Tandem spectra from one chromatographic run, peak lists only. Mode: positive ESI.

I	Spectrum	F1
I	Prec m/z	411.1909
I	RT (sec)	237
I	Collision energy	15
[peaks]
134.9927:4
141.0226:5
212.9875:5
234.0776:6
237.0798:4
297.1145:5
312.8386:7
312.9843:6
313.1272:8
352.1440:7
382.1910:9
383.9734:8
392.1882:6
411.1915:100

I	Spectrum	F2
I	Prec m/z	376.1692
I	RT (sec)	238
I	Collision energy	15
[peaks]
105.0323:59
117.0684:90
147.1150:100
165.0722:96
167.9176:59
181.9814:65
197.1027:67
204.9063:80
207.9998:65
229.0512:61
254.1787:61
257.9861:59
296.8443:61
317.0380:88

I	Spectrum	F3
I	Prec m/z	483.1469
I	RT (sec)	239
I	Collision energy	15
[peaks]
105.0041:91
132.9618:59
143.0849:73
169.0659:71
214.0670:61
221.0262:79
229.0633:100
253.1922:59
293.1166:80
302.0695:70
304.8130:62
309.1666:66
317.9214:80
338.1029:61

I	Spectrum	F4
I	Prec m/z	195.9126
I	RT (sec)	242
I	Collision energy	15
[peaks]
108.0642:72
116.9245:49
116.9778:35
120.9536:43
133.9077:100
137.0631:48
138.9686:38
141.1081:65
143.0871:45
151.1219:38
153.0711:45

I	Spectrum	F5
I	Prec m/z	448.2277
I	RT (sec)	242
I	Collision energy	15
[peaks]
119.0492:66
121.1023:83
172.0473:85
195.1152:60
228.0480:83
229.0594:74
243.1231:72
257.1497:55
273.1094:55
275.1619:100
285.8122:55
304.9440:77
384.8120:55
431.1877:55

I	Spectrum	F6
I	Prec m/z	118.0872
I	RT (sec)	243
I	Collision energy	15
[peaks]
118.0629:100

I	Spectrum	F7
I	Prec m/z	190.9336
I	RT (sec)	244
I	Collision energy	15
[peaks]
102.0147:81
103.8818:76
107.0515:70
128.9179:79
130.9304:76
131.0032:79
136.1230:69
140.0108:85
140.0989:82
142.9861:76
145.1538:100
150.9829:94
159.9777:97
186.1684:70

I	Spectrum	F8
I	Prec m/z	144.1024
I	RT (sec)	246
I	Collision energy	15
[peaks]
126.3844:91
127.0531:100
127.0583:54

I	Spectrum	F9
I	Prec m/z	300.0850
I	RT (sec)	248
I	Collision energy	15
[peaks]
117.0339:74
118.9180:22
129.0736:20
153.0192:100
157.1030:20
168.9926:22
197.0860:48
200.0956:24
205.0486:41
221.9609:29
229.0996:23
230.0555:25
242.0931:23
283.1550:21

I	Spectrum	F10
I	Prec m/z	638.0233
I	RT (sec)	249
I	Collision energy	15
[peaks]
116.0351:44
117.0663:42
145.0613:81
226.7658:49
260.9043:69
273.1941:46
281.0665:42
285.1610:71
411.4664:47
463.8452:58
543.3174:62
570.3561:49
626.6898:45
632.3525:100

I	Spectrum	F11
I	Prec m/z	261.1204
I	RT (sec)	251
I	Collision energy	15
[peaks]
120.0457:57
128.0599:84
133.9142:96
140.8970:64
145.0845:62
145.0912:70
150.9167:62
151.0456:100
171.0809:62
173.0598:69
174.9735:62
180.9950:58
191.0729:78
230.0953:93

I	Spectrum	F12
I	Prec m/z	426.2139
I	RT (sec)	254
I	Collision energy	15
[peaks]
137.0600:85
165.0915:73
167.0736:87
178.0433:62
189.0850:69
206.1140:77
215.1089:63
253.1425:87
261.0658:100
281.1168:60
284.9852:71
298.9750:83
342.2950:63
367.9254:85

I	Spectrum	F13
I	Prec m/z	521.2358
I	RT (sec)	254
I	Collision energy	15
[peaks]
156.0257:27
181.1034:30
197.9993:29
213.1671:27
237.1640:37
250.9073:100
332.0562:50
346.2109:39
347.0709:45
347.0830:87
356.7258:42
362.9825:28
384.6570:48
441.1920:33

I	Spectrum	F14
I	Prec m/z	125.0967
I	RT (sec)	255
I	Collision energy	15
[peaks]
108.1458:100

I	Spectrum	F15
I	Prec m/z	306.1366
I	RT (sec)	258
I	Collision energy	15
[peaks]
120.0841:32
124.0065:47
130.0670:32
140.9662:34
143.0731:50
168.0121:38
171.0302:28
180.0718:56
181.0704:27
205.0724:30
209.8741:100
221.0848:32
240.1796:46
265.1242:76

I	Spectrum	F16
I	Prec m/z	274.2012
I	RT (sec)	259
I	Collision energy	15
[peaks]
105.0688:77
128.0607:57
129.0698:100
131.0859:86
143.0887:82
145.0651:71
149.9064:65
149.9127:61
153.0699:100
155.0878:63
167.0865:76
185.0149:62
196.0862:62
240.0724:62

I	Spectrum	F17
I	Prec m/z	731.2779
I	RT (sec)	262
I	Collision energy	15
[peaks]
191.0747:22
209.0850:22
269.1056:12
281.1061:15
297.1011:34
325.0963:14
349.0956:13
385.1168:100
386.1218:15
555.2471:36
556.2499:10
713.2609:6
713.2736:6
731.2784:100

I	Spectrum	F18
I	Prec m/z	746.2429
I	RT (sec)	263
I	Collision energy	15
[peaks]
206.0400:36
224.0516:37
266.0594:61
279.0678:50
284.0713:67
285.0758:37
292.0746:100
297.0790:46
310.0870:69
326.0802:49
383.0769:36
400.0798:75
401.0865:84
403.0911:54

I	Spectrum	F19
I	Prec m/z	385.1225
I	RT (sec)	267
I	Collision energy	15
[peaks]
109.1037:100
123.0799:44
125.0465:52
133.1028:45
135.1154:55
144.0796:49
147.0107:42
149.1356:41
171.0354:50
228.7975:93
249.7271:44
262.8132:55
305.8604:45
367.1345:52

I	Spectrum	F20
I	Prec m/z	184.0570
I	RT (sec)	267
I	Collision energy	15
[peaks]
119.0253:100
141.0689:59
157.0293:89
170.1052:48
182.0898:43

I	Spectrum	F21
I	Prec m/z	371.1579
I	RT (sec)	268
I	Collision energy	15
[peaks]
130.0719:31
179.0819:53
192.0697:48
195.1342:100
195.1385:60
197.1474:36
215.0529:39
226.0519:45
229.1679:59
232.8414:40
252.0252:31
277.0871:34
287.8485:45
312.0645:42

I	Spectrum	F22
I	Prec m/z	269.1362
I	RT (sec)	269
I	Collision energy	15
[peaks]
104.0560:64
138.9140:85
155.0871:83
182.0580:72
187.0060:72
199.1372:81
213.9492:68
226.8149:68
237.0414:100
238.7956:74
239.1132:75
245.1224:98
245.2454:91
267.2355:74

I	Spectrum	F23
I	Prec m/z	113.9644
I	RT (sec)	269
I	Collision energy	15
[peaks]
103.9495:49
106.7263:100

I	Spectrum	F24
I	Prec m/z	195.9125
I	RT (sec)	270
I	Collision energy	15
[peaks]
102.9536:31
107.0496:40
108.0520:54
118.9240:33
120.9526:33
121.0297:48
131.9548:77
135.0567:100
138.9655:58
140.9173:40
150.0397:58
160.0395:31
161.0421:75
193.7800:33

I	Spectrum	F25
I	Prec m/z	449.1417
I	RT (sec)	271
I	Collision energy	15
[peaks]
137.0613:26
143.0479:15
188.0456:19
189.0540:18
203.0690:35
219.1361:11
239.1422:16
257.1148:29
259.1060:12
275.1259:100
307.0579:29
332.9543:12
347.0220:14
387.1763:17

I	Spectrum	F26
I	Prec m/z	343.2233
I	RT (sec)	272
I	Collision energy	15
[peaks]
146.8585:44
146.9904:28
171.8586:28
174.1439:26
204.8321:34
206.0030:36
209.8318:32
261.1116:26
285.3061:30
290.9346:32
326.0367:44
332.4024:32
338.7861:38
343.2200:100

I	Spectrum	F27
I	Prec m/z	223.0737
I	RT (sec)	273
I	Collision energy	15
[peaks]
101.9874:85
108.0495:56
118.9204:67
123.0839:59
139.9137:69
140.9347:37
144.9960:37
165.0686:80
169.0811:35
181.0685:67
187.8611:52
187.9917:72
196.0832:41
213.7861:100

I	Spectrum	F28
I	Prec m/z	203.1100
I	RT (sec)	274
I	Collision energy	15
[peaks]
110.9745:54
112.9274:41
117.0687:86
120.9550:86
128.0629:100
135.0460:95
164.0683:41
171.0830:43
178.0987:59
187.2059:54

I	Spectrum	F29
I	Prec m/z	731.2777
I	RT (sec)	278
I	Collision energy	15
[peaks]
134.9762:9
191.0741:20
209.0843:11
227.0947:9
270.1128:9
281.1078:12
283.1227:9
297.1003:19
349.0963:10
385.1158:100
386.1180:19
555.2429:36
556.2551:11
731.2828:67

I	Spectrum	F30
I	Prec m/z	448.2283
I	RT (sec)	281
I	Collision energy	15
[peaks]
106.9762:4
129.9031:9
165.1294:6
236.0583:4
242.0183:4
245.1950:5
275.1261:6
289.6899:4
320.2475:4
355.2699:4
373.1190:4
384.7478:4
434.0446:7
448.2258:100

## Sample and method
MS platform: Waters SYNAPT G2-S
